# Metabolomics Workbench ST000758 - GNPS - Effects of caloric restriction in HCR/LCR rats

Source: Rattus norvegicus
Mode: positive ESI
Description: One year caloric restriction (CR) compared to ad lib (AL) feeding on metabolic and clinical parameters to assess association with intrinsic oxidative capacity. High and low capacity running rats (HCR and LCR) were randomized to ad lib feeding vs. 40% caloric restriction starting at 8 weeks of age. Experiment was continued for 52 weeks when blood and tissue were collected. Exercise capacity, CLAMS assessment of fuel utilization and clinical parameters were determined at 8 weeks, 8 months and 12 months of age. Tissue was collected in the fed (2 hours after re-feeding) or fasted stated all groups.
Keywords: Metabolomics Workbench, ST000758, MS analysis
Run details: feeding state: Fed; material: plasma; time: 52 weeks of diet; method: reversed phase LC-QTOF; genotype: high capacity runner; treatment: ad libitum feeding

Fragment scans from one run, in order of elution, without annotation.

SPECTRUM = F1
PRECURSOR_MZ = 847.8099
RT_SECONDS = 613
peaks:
547.4688;29%
548.4719;49%
549.4839;66%
550.4865;92%
573.4836;64%
574.4868;100%
575.4994;58%
576.5015;91%
602.5186;45%
830.7262;39%
END

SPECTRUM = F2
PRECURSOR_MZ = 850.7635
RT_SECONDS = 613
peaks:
550.4808;5%
551.4902;12%
552.4912;10%
553.4968;6%
575.4895;8%
576.4958;12%
577.5039;14%
578.5087;8%
579.5106;6%
850.7610;100%
END

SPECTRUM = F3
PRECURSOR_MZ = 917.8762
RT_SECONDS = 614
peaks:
88.1134;100%
89.1153;13%
604.5378;3%
661.4257;4%
900.7560;3%
914.8698;3%
END

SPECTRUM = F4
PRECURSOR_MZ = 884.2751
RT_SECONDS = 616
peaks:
551.5018;13%
563.5021;51%
579.8196;27%
580.8256;23%
611.5024;25%
611.8764;15%
612.8852;12%
625.5153;11%
867.7409;23%
884.2810;100%
END

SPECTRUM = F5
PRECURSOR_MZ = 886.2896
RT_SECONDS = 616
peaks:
563.4984;6%
564.5057;12%
581.8329;49%
587.4979;5%
589.5112;11%
601.5162;5%
613.8889;28%
868.7443;7%
869.7477;5%
886.2922;100%
END

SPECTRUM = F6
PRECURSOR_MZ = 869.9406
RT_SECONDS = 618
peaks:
88.1132;26%
537.4819;62%
547.4570;18%
561.4882;100%
563.4953;48%
575.4943;98%
577.5123;14%
613.4794;25%
782.5603;14%
782.5809;30%
END

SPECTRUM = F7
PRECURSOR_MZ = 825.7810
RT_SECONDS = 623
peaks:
524.4717;20%
525.4744;30%
526.4790;21%
550.4858;58%
551.4916;100%
552.4957;96%
553.5056;34%
554.5111;25%
579.5216;31%
580.5253;31%
END

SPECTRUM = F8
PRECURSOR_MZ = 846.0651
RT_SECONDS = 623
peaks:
184.0735;4%
549.4756;31%
573.4892;18%
575.5016;13%
758.5680;100%
759.5948;20%
827.6890;41%
827.7664;3%
END

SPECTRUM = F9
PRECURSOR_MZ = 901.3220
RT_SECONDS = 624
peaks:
578.5209;23%
579.5233;27%
601.5167;100%
602.5197;54%
603.5322;47%
604.5336;26%
627.5235;12%
883.7661;18%
884.7713;13%
901.3167;18%
END

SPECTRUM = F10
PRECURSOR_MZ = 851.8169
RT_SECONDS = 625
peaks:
550.4881;14%
551.4930;29%
552.5006;41%
553.5058;45%
554.5095;33%
576.5034;47%
577.5079;100%
578.5105;91%
579.5195;20%
580.5236;19%
END

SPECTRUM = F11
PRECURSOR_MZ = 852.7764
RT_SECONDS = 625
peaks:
551.4925;5%
552.4985;8%
553.5077;10%
554.5110;10%
555.5140;5%
576.5013;6%
577.5078;17%
578.5112;24%
579.5154;18%
852.7786;100%
END

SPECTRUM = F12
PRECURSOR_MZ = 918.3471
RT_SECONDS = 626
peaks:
611.9094;6%
612.8837;36%
613.8887;100%
614.8967;37%
615.5145;6%
615.8942;6%
915.3998;5%
918.3462;72%
END

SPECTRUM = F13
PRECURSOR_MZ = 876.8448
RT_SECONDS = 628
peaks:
575.4996;37%
576.5038;88%
577.5079;100%
578.5182;81%
579.5219;82%
601.5161;28%
602.5190;83%
603.5222;95%
605.5374;8%
859.7614;34%
END

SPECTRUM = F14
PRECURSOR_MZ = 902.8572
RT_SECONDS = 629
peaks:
600.5046;21%
601.5140;49%
602.5200;85%
603.5243;100%
604.5352;69%
605.5388;72%
628.5358;9%
629.5392;11%
867.7653;7%
885.7783;54%
END

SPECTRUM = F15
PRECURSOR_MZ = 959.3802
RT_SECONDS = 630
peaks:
59.0630;5%
88.1130;1%
102.1286;11%
103.1318;1%
959.3748;100%
END

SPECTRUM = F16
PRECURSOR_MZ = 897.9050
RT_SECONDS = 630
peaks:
537.4895;63%
551.4865;29%
552.5063;26%
563.5068;100%
565.5224;26%
576.5074;29%
577.5194;81%
624.5155;27%
810.5925;50%
880.7447;29%
END

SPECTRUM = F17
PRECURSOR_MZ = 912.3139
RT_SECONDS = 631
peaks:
591.5351;2%
607.8514;18%
608.8576;20%
609.8635;19%
610.8692;14%
611.8759;10%
612.8829;6%
613.8851;3%
905.7473;2%
912.3122;100%
END

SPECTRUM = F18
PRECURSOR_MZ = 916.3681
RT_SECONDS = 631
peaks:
610.8722;12%
611.8769;100%
612.8839;92%
613.8900;42%
614.8953;5%
END

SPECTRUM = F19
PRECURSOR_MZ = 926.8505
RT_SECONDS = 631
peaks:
577.5162;33%
599.5009;59%
601.5154;32%
603.5326;25%
627.5315;74%
629.5472;100%
631.5624;13%
653.5464;31%
891.7735;9%
909.7852;76%
END

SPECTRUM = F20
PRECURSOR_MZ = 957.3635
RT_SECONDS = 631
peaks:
59.0622;5%
577.5139;7%
599.5002;13%
601.5122;9%
603.5292;4%
627.5256;15%
629.5437;16%
653.5429;8%
909.7830;5%
957.3553;100%
END

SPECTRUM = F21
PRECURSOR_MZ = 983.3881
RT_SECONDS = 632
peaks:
88.1129;12%
277.2173;2%
370.3515;4%
577.5217;2%
600.5211;2%
601.5141;2%
602.5218;3%
965.7120;5%
966.6991;3%
983.3927;100%
END

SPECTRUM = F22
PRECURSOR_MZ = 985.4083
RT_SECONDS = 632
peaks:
88.1141;14%
89.1167;2%
102.1281;20%
577.5297;1%
879.7350;1%
967.7986;2%
968.7494;1%
985.4036;100%
END

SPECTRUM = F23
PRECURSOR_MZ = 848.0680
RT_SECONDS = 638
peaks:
549.4801;35%
550.5187;52%
550.5417;45%
573.4960;64%
574.4787;41%
575.5028;100%
576.5052;54%
577.5045;72%
602.5262;29%
760.5667;49%
END

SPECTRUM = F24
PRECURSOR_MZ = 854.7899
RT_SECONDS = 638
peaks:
552.5008;4%
553.5054;12%
554.5087;13%
555.5149;7%
578.5194;7%
579.5224;18%
580.5267;25%
581.5314;18%
837.7751;2%
854.7947;100%
END

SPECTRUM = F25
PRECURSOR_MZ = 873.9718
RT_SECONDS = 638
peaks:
573.4825;21%
575.5051;59%
576.5063;47%
577.5135;36%
599.4943;21%
600.5070;35%
601.5145;31%
786.5991;66%
855.7261;100%
856.7106;14%
END

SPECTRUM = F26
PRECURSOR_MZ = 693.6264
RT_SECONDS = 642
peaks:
161.1320;2%
244.2124;2%
305.2461;6%
306.2482;4%
369.3500;31%
370.3535;87%
371.3572;100%
372.3624;43%
676.6060;16%
693.6244;82%
END

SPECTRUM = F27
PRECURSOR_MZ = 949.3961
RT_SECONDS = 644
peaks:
88.1122;1%
102.1279;2%
612.8817;14%
613.8861;8%
643.9293;2%
644.9386;30%
645.9447;14%
646.9531;1%
830.7061;1%
949.3966;100%
END

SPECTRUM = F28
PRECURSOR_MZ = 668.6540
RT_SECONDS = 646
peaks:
147.1163;2%
161.1322;3%
369.3504;38%
370.3541;100%
371.3579;69%
END

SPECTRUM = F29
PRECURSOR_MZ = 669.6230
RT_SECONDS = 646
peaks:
147.1187;3%
161.1298;3%
176.1525;2%
243.2065;3%
244.2172;3%
369.3502;25%
370.3529;83%
371.3574;100%
372.3587;46%
669.6209;71%
END

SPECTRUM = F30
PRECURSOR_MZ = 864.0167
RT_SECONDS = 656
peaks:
562.5223;6%
563.5357;44%
564.5382;100%
565.5560;6%
566.5503;21%
589.5456;5%
590.5555;24%
603.5190;7%
604.5331;14%
846.7899;22%
END
